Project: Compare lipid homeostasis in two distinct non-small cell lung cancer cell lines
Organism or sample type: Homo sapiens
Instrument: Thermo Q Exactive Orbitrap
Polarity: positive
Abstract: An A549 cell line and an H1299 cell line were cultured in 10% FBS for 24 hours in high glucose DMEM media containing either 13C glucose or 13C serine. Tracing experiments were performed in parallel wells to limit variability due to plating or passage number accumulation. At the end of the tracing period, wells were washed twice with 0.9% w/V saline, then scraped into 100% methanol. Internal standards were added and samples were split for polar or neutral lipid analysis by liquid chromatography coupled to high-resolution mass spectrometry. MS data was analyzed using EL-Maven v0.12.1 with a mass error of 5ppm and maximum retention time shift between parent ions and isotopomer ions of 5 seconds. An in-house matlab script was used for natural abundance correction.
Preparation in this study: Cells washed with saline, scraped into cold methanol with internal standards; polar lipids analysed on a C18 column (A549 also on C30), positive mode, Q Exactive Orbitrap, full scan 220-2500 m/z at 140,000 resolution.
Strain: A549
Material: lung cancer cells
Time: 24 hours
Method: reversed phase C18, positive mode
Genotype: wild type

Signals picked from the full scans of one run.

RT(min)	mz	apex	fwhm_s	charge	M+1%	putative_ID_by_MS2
13.34	735.593	4.1e6	10	1	45
13.36	758.222	7.9e6	6	1	73
13.38	810.754	1.4e7	22	1	53
13.38	783.601	5.6e6	7	1	48
13.38	780.591	5.5e6	7	1	49	C45H83NO7P+
13.40	772.621	8.4e6	8	1	50	PC O-36:2, C44H86NO7P [M+H]+
13.41	815.712	4.1e6	17	1	56
13.47	801.716	4.9e6	7	1	47
13.49	787.669	7.6e7	7	1	50
13.49	809.650	2.4e7	7	1	52
13.49	791.682	1.1e7	8	1	46
13.49	797.702	7.1e6	7	1	53
13.49	795.695	5.5e6	7	1	57
13.50	774.637	8.8e6	8	1	49	PC O-36:1, C44H88NO7P [M+H]+
13.56	813.684	1.9e8	7	1	53	SM 42:2;O2, C47H93N2O6P [M+H]+
13.56	835.665	6.2e7	8	1	55	C47H93N2NaO6P+
13.56	817.697	3.2e7	7	1	49
13.56	821.711	1.5e7	7	1	56
13.56	825.724	1.4e7	7	1	53
13.56	839.679	1.0e7	8	1	53
13.56	780.590	8.6e6	7	1	48	C45H83NO7P+
13.56	829.737	5.6e6	8	1	48
13.56	843.692	5.0e6	8	1	57
13.56	847.705	4.8e6	8	1	51
13.73	848.770	1.5e7	28	1	61	TG 50:2, C53H98O6 [M+NH4]+
13.73	853.725	6.1e6	28	1	58
13.73	701.619	3.6e6	303	-	-	C44H81N2O4+
13.75	725.397	2.5e8	6	1	35
13.75	730.351	7.5e7	6	1	36
13.75	746.325	6.9e6	6	1	38
13.76	816.647	7.7e6	8	1	49	PC 38:1, C46H90NO8P [M+H]+
13.77	819.657	4.4e6	9	1	69
13.79	669.629	1.1e7	6	1	46
13.85	789.684	1.4e7	8	1	50	SM 40:0;O2, C45H93N2O6P [M+H]+
13.85	811.666	4.4e6	8	1	48
13.89	831.695	1.2e7	8	1	53
13.91	823.667	5.3e6	7	1	51
13.92	815.700	2.4e7	8	1	62	SM 42:1;O2, C47H95N2O6P [M+H]+
13.92	801.685	1.6e7	8	1	54
13.92	837.682	7.5e6	8	1	52
13.98	850.674	1.2e7	7	1	57
13.98	856.694	8.3e6	6	1	58
13.98	810.682	8.3e6	6	1	52	HexCer 42:2;O2, C48H91NO8 [M+H]+
13.98	828.696	5.2e6	6	1	57
13.98	860.707	3.9e6	6	1	52	PC 41:0, C49H98NO8P [M+H]+
13.98	820.714	3.6e6	7	1	64
13.99	827.701	4.1e6	8	-	-
14.05	832.241	4.2e6	6	1	78
14.23	593.598	5.1e6	7	1	42
14.36	841.692	6.6e6	6	1	53
14.36	849.721	4.6e6	7	1	48
14.36	845.707	4.6e6	7	1	62
14.37	815.700	1.5e8	8	1	54	SM 42:1;O2, C47H95N2O6P [M+H]+
14.37	837.681	5.0e7	8	1	54
14.37	819.713	2.4e7	8	1	46
14.37	827.739	1.4e7	8	1	54
14.37	823.726	1.2e7	8	1	56
14.37	831.753	8.3e6	8	1	47
14.37	895.640	3.8e6	9	1	58
14.39	967.879	8.6e6	7	1	63
14.46	841.719	9.1e6	8	1	56	C49H98N2O6P+
14.62	579.534	7.3e6	8	1	43	C37H71O4+
14.62	619.527	5.4e6	7	1	40
14.68	874.786	5.5e6	49	1	62	TG 52:3, C55H100O6 [M+NH4]+
14.69	753.428	1.2e8	6	1	37
14.69	758.382	3.9e7	7	1	38
14.69	774.356	4.3e6	7	1	39
14.78	817.715	9.3e6	8	1	51	SM 42:0;O2, C47H97N2O6P [M+H]+
14.87	836.770	1.0e7	79	1	58	TG 49:1, C52H98O6 [M+NH4]+
14.88	829.718	3.5e6	11	1	53
14.90	967.880	9.6e6	7	1	68
15.41	843.731	4.4e6	10	1	50	SM 44:1;O2, C49H99N2O6P [M+H]+
15.46	632.634	4.3e6	7	1	52	Cer 42:1;O2, C42H83NO3 [M+H-H2O]+
15.46	636.647	4.3e6	7	1	45
15.46	634.640	4.1e6	6	1	49
15.46	644.674	3.8e6	7	1	54
15.67	647.558	1.1e7	9	1	45	C39H76NaO5+
15.67	642.603	4.1e6	8	1	40	DG 36:0, C39H76O5 [M+NH4]+
15.67	341.304	3.6e6	9	1	23	C21H41O3+
15.68	607.565	1.6e7	8	1	41
15.77	781.459	4.2e7	6	1	40
15.77	786.414	1.6e7	6	1	38
15.78	900.801	5.4e6	19	1	65
16.19	862.786	3.9e6	89	-	-	TG 51:2, C54H100O6 [M+NH4]+
16.26	824.770	3.2e7	20	1	56
16.26	829.725	1.1e7	21	1	55
17.10	809.490	1.1e7	9	1	40
17.10	814.446	3.8e6	9	1	41
17.14	365.105	1.5e7	245	-	-
17.28	850.786	4.1e6	56	1	61
18.83	300.061	7.1e6	90	-	-
18.90	299.062	2.6e7	90	-	-
18.96	297.082	1.6e7	90	-	-
19.02	281.050	1.2e7	89	-	-
19.04	223.063	2.2e7	90	-	-
19.09	225.042	9.0e6	90	-	-
19.10	298.083	4.5e6	89	-	-
19.25	301.057	3.7e6	91	-	-
20.06	365.105	8.0e6	1	1	13
